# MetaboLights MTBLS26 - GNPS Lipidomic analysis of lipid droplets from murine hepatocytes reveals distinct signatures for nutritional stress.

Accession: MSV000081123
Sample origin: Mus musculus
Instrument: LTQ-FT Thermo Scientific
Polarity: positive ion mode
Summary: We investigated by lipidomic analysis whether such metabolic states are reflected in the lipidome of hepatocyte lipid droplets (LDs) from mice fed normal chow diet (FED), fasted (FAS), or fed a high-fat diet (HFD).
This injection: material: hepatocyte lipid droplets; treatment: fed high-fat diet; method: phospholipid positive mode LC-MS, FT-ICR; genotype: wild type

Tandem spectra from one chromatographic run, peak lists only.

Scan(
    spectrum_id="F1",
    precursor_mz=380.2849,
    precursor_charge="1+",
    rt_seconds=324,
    peaks={320.2090: 6, 321.1556: 100, 339.0141: 21, 350.4026: 6, 362.2994: 17, 363.2951: 4}
)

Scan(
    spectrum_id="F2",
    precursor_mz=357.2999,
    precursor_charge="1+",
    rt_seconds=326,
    peaks={135.0435: 4, 247.1648: 30, 265.1314: 100, 268.9628: 4, 283.0615: 65, 296.2897: 18, 339.2226: 100}
)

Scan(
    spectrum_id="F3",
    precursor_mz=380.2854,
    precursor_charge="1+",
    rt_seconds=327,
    peaks={320.3620: 3, 321.1519: 100, 339.2019: 14, 344.3618: 4, 362.2384: 10}
)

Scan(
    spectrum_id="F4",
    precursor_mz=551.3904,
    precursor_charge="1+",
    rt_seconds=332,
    peaks={183.9955: 22, 185.0347: 5, 295.1313: 11, 533.3620: 100}
)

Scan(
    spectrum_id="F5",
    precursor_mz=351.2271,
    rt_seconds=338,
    peaks={237.0429: 6, 253.3194: 4, 277.2156: 17, 295.1659: 11, 301.0933: 7, 306.3129: 7, 315.2185: 11, 316.1473: 5, 323.7268: 7, 332.3144: 5, 333.2379: 100, 334.1851: 7}
)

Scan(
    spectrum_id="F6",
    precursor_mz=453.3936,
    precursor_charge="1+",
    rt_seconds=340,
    peaks={109.0250: 46, 123.0091: 27, 179.2040: 3, 183.0138: 58, 196.9848: 60, 321.2804: 4, 327.2381: 100, 365.1970: 11, 367.3962: 3, 385.0924: 16, 395.1651: 45, 407.1826: 4, 411.2003: 10, 435.2905: 11}
)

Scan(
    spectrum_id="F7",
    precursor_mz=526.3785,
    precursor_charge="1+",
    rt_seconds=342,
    peaks={183.9819: 16, 185.0689: 8, 186.0664: 4, 465.2817: 4, 508.3069: 100, 509.2792: 14}
)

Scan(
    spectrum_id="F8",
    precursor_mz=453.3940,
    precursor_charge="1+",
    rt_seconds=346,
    peaks={109.1034: 38, 123.0266: 25, 165.0292: 6, 179.1211: 5, 183.0877: 46, 197.0203: 49, 327.2295: 100, 365.2838: 11, 367.3450: 5, 385.0962: 20, 394.2426: 9, 395.2909: 60, 411.1669: 7, 435.2868: 12}
)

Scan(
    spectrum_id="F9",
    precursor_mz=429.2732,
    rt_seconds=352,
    peaks={114.8446: 7, 131.8920: 7, 155.9874: 8, 165.0824: 5, 172.9222: 67, 187.0779: 4, 339.2509: 6, 340.9816: 100, 358.3157: 6, 371.1743: 19, 385.2534: 4, 411.3313: 5}
)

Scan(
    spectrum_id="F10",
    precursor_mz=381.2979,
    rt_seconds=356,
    peaks={321.2100: 100, 322.1988: 26, 338.6757: 7, 340.1987: 4, 363.2844: 15}
)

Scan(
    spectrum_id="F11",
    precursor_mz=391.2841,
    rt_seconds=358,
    peaks={112.9864: 21, 148.9080: 100, 166.9580: 25, 278.9776: 40, 373.3573: 6}
)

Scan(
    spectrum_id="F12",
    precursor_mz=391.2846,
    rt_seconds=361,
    peaks={112.9884: 18, 148.8816: 100, 166.9703: 25, 259.9099: 7, 279.0208: 36, 373.2235: 8}
)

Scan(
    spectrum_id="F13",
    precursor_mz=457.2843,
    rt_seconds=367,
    peaks={114.9084: 5, 131.9626: 6, 155.9989: 5, 172.9503: 36, 327.1426: 3, 341.1976: 30, 389.1860: 5, 399.0620: 100, 401.1715: 29, 439.1358: 3}
)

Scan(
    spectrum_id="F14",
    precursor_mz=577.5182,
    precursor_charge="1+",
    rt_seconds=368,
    peaks={135.0133: 19, 149.1347: 15, 151.1348: 13, 221.0784: 30, 239.1829: 25, 247.2216: 39, 265.3047: 100, 280.9953: 25, 321.2696: 36, 355.0842: 22, 414.9687: 28, 508.9879: 14, 559.3346: 20, 560.1240: 27}
)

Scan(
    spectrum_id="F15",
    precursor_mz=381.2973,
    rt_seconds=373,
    peaks={121.0825: 7, 205.2162: 8, 243.1923: 11, 245.1857: 8, 265.3112: 12, 269.1136: 11, 295.8289: 8, 312.8650: 7, 321.2069: 68, 323.2690: 6, 325.2558: 12, 345.2758: 8, 353.2684: 11, 363.2539: 100}
)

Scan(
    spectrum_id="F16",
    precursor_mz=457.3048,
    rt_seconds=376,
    peaks={114.8776: 15, 131.8932: 12, 155.8744: 11, 172.9384: 100, 341.2017: 6, 399.1637: 54, 401.2208: 8}
)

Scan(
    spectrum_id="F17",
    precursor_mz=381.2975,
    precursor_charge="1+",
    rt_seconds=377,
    peaks={149.1809: 13, 201.1290: 18, 226.0730: 12, 237.1733: 15, 245.1377: 13, 265.3166: 15, 269.2576: 12, 313.1037: 26, 320.7413: 23, 321.2715: 68, 325.1810: 22, 331.2347: 11, 340.0440: 20, 363.2894: 100}
)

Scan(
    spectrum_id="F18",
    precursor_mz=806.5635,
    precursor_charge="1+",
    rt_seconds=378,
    peaks={184.0929: 18, 290.2231: 11, 395.2235: 7, 464.5167: 42, 481.9480: 19, 510.3100: 7, 626.3636: 5, 671.1275: 8, 700.3171: 6, 722.2329: 7, 738.3452: 7, 742.8634: 8, 752.0909: 5, 788.4667: 100}
)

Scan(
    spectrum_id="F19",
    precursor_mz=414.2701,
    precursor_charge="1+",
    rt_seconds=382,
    peaks={171.0786: 5, 172.0816: 4, 189.0011: 4, 190.0198: 7, 301.0198: 42, 302.1909: 100, 326.9488: 25, 354.3886: 7, 396.4340: 21, 408.8230: 4}
)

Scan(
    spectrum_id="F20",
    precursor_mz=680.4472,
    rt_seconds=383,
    peaks={183.9953: 24, 228.0514: 100, 381.0876: 10, 434.8611: 7, 466.9900: 9, 506.4495: 28, 507.3527: 7, 508.4271: 38, 582.5185: 18, 612.2283: 7, 622.2375: 4, 630.3204: 6, 662.4629: 6, 663.3990: 14}
)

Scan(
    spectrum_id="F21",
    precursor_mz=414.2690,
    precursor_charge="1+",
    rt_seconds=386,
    peaks={170.8848: 7, 189.0507: 7, 301.1255: 50, 302.0908: 100, 327.0013: 32, 369.3966: 5, 395.4326: 4, 396.3053: 17, 397.2318: 8}
)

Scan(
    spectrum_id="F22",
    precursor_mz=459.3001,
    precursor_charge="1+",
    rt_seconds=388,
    peaks={116.8668: 12, 133.8350: 13, 157.9016: 12, 172.8995: 6, 174.0294: 5, 174.9130: 100, 391.1370: 5, 401.2143: 38, 441.2902: 5}
)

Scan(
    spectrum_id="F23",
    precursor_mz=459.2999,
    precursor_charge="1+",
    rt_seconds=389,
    peaks={116.8650: 15, 133.9726: 13, 157.8962: 12, 173.0712: 6, 174.1016: 4, 174.9458: 100, 329.2728: 6, 391.0878: 4, 401.2020: 37, 441.3028: 5}
)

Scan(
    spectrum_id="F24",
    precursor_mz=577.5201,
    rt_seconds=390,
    peaks={135.1072: 19, 165.0591: 10, 221.0504: 33, 239.1743: 56, 247.1845: 39, 265.1755: 100, 281.0417: 13, 313.3405: 56, 355.0974: 32, 489.1550: 17, 503.4899: 23, 509.2103: 27, 559.1728: 33, 560.2160: 34}
)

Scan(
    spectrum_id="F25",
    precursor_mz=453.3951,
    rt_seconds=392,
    peaks={109.0814: 71, 123.0678: 41, 165.1247: 9, 179.2045: 13, 183.1047: 100, 197.1034: 59, 327.3355: 20, 365.3364: 10, 367.4065: 13, 373.8430: 10, 397.0907: 7, 407.1684: 14, 434.8844: 14, 435.3907: 25}
)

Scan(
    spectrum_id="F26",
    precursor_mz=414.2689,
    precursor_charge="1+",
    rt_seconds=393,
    peaks={171.0133: 7, 189.1704: 5, 301.0381: 46, 302.0723: 100, 327.0140: 18, 396.3447: 13}
)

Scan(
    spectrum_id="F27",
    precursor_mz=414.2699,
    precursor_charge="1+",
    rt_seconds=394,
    peaks={170.9850: 16, 189.0290: 11, 189.9068: 4, 301.0943: 59, 302.0582: 100, 326.8549: 17, 367.8847: 4, 396.3218: 17}
)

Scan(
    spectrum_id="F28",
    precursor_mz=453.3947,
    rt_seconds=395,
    peaks={108.9562: 80, 123.0961: 36, 137.0812: 8, 165.1710: 10, 170.9042: 4, 179.0467: 4, 182.9887: 83, 196.9973: 100, 257.0909: 9, 327.2925: 7, 355.1757: 4, 384.8528: 9, 395.2115: 5, 435.1985: 26}
)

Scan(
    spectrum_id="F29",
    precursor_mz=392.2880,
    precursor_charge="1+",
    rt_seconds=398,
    peaks={113.0494: 20, 114.0606: 11, 148.9305: 100, 149.9436: 59, 166.9065: 20, 167.8627: 12, 260.7702: 9, 265.9055: 3, 278.8912: 24, 280.0219: 35, 349.1160: 4, 374.2398: 5}
)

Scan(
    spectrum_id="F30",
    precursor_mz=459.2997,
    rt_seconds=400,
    peaks={116.9380: 16, 133.9916: 12, 157.9769: 13, 173.0058: 7, 173.9893: 4, 174.9350: 100, 329.3044: 4, 401.2631: 40, 441.3463: 3}
)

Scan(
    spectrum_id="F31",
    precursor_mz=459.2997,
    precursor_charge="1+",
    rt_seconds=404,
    peaks={116.8612: 14, 133.8794: 12, 157.8651: 14, 173.0557: 6, 173.9877: 3, 174.9332: 100, 329.2566: 7, 401.1825: 39}
)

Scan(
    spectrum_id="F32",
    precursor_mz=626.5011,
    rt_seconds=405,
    peaks={264.2396: 100, 446.4107: 47, 448.4575: 11, 464.4064: 16, 465.4327: 7}
)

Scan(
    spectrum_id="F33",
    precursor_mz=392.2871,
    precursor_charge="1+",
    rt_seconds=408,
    peaks={112.9600: 13, 114.0397: 9, 149.0158: 100, 150.0335: 43, 166.9329: 21, 168.1235: 10, 261.1936: 12, 261.8632: 11, 279.1510: 19, 280.0131: 26, 349.2832: 5, 350.2708: 5, 374.0862: 6, 375.2874: 7}
)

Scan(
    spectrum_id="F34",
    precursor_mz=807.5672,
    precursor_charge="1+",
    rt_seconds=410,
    peaks={465.3720: 19, 483.2261: 3, 511.1053: 8, 521.9600: 3, 523.0400: 3, 645.2632: 5, 709.6721: 17, 719.5046: 4, 726.0574: 4, 739.5972: 3, 767.3210: 5, 788.7737: 5, 789.4641: 100}
)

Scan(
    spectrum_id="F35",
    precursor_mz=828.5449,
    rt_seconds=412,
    peaks={347.0766: 11, 347.9812: 4, 365.1074: 24, 666.5276: 100, 667.5642: 32, 810.6002: 20}
)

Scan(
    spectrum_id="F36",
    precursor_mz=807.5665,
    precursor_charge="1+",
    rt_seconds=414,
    peaks={183.9545: 4, 344.3175: 3, 453.3967: 4, 464.2334: 4, 465.3529: 30, 482.1786: 5, 509.1466: 5, 622.5522: 6, 670.4224: 4, 729.1476: 5, 739.4862: 13, 744.1378: 6, 789.3217: 100}
)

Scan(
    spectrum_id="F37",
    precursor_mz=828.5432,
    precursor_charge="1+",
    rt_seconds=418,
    peaks={237.0984: 2, 347.1179: 13, 365.1448: 15, 560.2726: 2, 666.4851: 56, 667.4296: 10, 784.3767: 2, 810.6154: 5, 811.7383: 2, 828.5358: 100}
)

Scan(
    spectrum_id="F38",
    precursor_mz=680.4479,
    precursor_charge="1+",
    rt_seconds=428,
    peaks={228.0625: 100, 260.1796: 4, 544.4808: 4, 582.3611: 20, 622.1506: 11, 662.6715: 6}
)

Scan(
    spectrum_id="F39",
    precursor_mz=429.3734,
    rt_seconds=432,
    peaks={163.0091: 8, 165.0038: 64, 175.1272: 7, 177.0767: 4, 191.1630: 3, 205.0154: 16, 219.1210: 5, 233.2027: 4, 303.1495: 3, 340.9633: 100, 358.6673: 5, 383.3007: 4, 401.3750: 7, 411.2776: 20}
)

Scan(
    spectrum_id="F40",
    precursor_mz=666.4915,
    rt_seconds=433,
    peaks={367.2325: 5, 453.4396: 100, 486.5679: 13, 504.5958: 13, 574.5928: 3, 597.9360: 3, 608.5329: 4, 612.9858: 5, 648.5085: 13, 649.2958: 10}
)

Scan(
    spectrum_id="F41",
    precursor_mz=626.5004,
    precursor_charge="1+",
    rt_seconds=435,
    peaks={264.1938: 100, 446.2409: 39, 448.5082: 9, 464.3458: 15}
)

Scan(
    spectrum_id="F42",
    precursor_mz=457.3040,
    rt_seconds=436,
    peaks={131.8728: 13, 156.0042: 11, 172.9254: 100, 399.1931: 39, 439.1794: 3}
)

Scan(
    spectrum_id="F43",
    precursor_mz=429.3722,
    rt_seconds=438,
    peaks={163.0915: 14, 164.9714: 86, 173.0982: 7, 175.1363: 5, 177.1203: 5, 191.0662: 3, 201.0710: 5, 205.0633: 20, 219.1506: 5, 233.1881: 4, 303.1676: 5, 340.9568: 100, 401.3789: 15, 411.2588: 24}
)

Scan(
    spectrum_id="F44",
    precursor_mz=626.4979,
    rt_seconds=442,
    peaks={264.2098: 100, 446.2430: 36, 448.5147: 10, 464.3632: 14, 465.3045: 4}
)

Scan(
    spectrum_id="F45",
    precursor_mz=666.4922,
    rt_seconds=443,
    peaks={184.1335: 5, 367.1742: 8, 395.3481: 9, 453.3450: 100, 462.4081: 5, 465.3231: 4, 466.1303: 4, 486.3658: 33, 504.4639: 19, 505.6893: 4, 620.5950: 3, 648.4223: 24, 649.3594: 20, 651.4052: 4}
)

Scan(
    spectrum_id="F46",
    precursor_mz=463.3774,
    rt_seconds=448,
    peaks={123.0806: 3, 127.1171: 5, 149.0828: 3, 177.0918: 4, 201.1133: 6, 263.1001: 14, 301.3273: 4, 319.2349: 15, 403.3065: 6, 417.3173: 10, 427.3918: 7, 445.2390: 100}
)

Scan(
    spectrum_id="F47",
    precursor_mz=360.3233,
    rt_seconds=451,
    peaks={275.0077: 11, 291.8182: 3, 292.9697: 21, 301.9971: 19, 316.0156: 40, 324.3166: 5, 342.2635: 100, 343.0313: 8}
)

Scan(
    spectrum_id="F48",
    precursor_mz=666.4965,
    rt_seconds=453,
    peaks={226.8685: 9, 367.2306: 10, 453.3460: 29, 486.5827: 100, 504.4740: 55, 505.7431: 23, 533.6865: 11, 568.5042: 11, 598.4241: 15, 619.6837: 10, 621.1483: 8, 622.8668: 8, 648.5847: 62, 649.4725: 35}
)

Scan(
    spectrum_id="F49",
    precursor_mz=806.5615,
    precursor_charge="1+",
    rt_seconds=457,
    peaks={184.0767: 13, 264.1825: 10, 464.3457: 30, 481.9738: 6, 626.3173: 17, 643.9812: 6, 665.4798: 9, 747.6247: 15, 771.2256: 7, 772.7695: 4, 788.4323: 100}
)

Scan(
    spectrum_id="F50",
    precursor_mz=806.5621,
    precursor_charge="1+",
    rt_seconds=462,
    peaks={184.1185: 12, 446.5108: 3, 464.4565: 36, 481.8780: 9, 643.8566: 4, 708.0493: 4, 788.3928: 100}
)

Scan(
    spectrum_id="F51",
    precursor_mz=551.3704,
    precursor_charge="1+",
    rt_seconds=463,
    peaks={239.1200: 15, 351.2661: 100, 369.3182: 5, 393.9610: 5, 401.2746: 5, 407.3225: 48, 466.0847: 6, 483.0997: 17, 491.5048: 11, 493.1877: 7, 519.3220: 5, 532.5424: 10, 533.4458: 30, 537.1367: 5}
)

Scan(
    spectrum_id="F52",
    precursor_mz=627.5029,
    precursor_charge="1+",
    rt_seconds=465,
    peaks={264.2356: 100, 265.2231: 50, 341.3931: 7, 446.2722: 31, 447.2618: 26, 448.3766: 5, 449.5202: 6, 464.3556: 8, 465.4531: 12}
)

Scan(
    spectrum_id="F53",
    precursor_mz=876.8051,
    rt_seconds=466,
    peaks={575.5873: 3, 577.4272: 100, 603.4217: 63, 859.5114: 20}
)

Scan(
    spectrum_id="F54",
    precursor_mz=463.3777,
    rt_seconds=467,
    peaks={127.0630: 6, 135.0525: 5, 149.1471: 8, 163.0947: 6, 177.1304: 6, 201.0976: 14, 245.2235: 9, 263.1494: 22, 319.2919: 22, 399.4359: 11, 403.3929: 11, 417.3894: 8, 427.3443: 13, 445.3058: 100}
)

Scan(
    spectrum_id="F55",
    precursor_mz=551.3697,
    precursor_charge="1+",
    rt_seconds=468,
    peaks={201.1134: 7, 239.0035: 12, 351.1533: 100, 385.2250: 8, 407.2639: 51, 414.8595: 6, 493.2548: 8, 533.4787: 8}
)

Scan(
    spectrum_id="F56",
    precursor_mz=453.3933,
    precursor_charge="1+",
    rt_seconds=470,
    peaks={109.0541: 81, 111.0994: 7, 122.9863: 50, 137.1249: 11, 165.1250: 17, 179.0879: 9, 182.9480: 92, 196.9816: 100, 239.2103: 6, 271.2053: 6, 367.1808: 5, 384.9881: 14, 435.1329: 14, 435.7074: 15}
)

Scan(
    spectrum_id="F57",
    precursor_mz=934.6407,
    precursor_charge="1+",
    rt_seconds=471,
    peaks={527.3259: 4, 627.1594: 10, 627.7803: 4, 686.9507: 5, 692.9868: 36, 731.4135: 20, 748.9072: 100, 787.4602: 10, 805.0189: 5, 860.5781: 13, 861.1306: 10, 898.3242: 6, 899.3074: 11, 916.1037: 8}
)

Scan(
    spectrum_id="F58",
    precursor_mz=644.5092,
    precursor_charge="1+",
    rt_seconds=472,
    peaks={464.3790: 17, 482.1506: 10, 585.3788: 8, 599.3588: 3, 626.3237: 100, 627.2822: 10}
)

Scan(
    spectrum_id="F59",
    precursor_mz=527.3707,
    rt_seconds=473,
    peaks={201.1381: 20, 223.1081: 6, 327.1631: 100, 361.3603: 9, 371.8645: 3, 383.3224: 73, 386.3256: 3, 459.3306: 9, 459.8538: 6, 466.2298: 4, 480.7784: 8, 508.5910: 4, 509.3926: 40, 510.4046: 51}
)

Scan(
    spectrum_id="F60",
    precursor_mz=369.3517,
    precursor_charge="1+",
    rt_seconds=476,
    peaks={135.0033: 62, 147.0414: 58, 149.0173: 43, 161.0431: 63, 175.0577: 52, 189.0945: 51, 203.1634: 45, 215.0674: 48, 233.1185: 57, 243.1422: 100, 257.2558: 55, 259.1425: 47, 273.1847: 36, 287.1907: 55}
)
